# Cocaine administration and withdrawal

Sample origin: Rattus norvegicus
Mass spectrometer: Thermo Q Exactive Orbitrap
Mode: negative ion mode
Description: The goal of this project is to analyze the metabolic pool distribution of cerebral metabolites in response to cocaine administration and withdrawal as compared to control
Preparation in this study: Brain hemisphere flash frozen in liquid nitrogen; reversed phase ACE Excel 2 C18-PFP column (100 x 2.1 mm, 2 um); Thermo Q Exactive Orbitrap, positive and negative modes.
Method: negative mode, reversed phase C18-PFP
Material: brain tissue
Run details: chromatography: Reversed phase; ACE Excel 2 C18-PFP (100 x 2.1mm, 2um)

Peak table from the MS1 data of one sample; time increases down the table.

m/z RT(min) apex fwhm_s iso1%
969.7 3.72 1.6e4 2 29
969.0 3.72 1.4e4 4 -
993.7 3.72 9.6e3 4 -
936.0 3.72 7.8e3 3 -
345.2 3.72 7.4e3 2 34
778.0 3.73 1.8e4 3 -
745.4 3.73 1.7e4 1 -
621.9 3.73 1.4e4 3 -
959.5 3.73 6.9e3 3 -
358.1 3.73 6.6e3 3 35
777.3 3.74 2.1e4 2 -
806.0 3.74 2.0e4 3 -
806.3 3.75 2.4e4 4 -
905.0 3.75 7.1e3 3 -
890.2 3.75 1.6e4 4 -
905.3 3.75 1.1e4 3 -
751.5 3.76 1.9e4 2 32
755.4 3.76 1.7e4 2 17
601.0 3.76 8.4e3 2 20
957.5 3.76 6.3e3 3 -
241.1 3.77 2.3e4 2 19
948.0 3.77 6.8e3 3 48
802.4 3.78 1.4e4 3 -
230.1 3.78 6.3e3 2 -
872.1 3.79 1.3e4 2 -
902.0 3.79 6.9e3 3 -
850.5 3.79 5.9e3 3 -
641.7 3.79 5.7e3 3 -
830.8 3.79 2.1e4 3 -
872.8 3.79 1.3e4 3 20
973.7 3.79 7.1e3 3 -
779.9 3.80 1.3e4 3 -
330.2 3.80 6.5e3 2 -
980.7 3.80 5.8e3 6 -
820.2 3.81 2.3e4 4 -
969.4 3.81 2.0e4 3 35
597.2 3.81 6.4e3 3 -
995.3 3.81 6.1e3 2 -
615.4 3.82 2.5e4 3 8
988.3 3.83 5.6e3 2 -
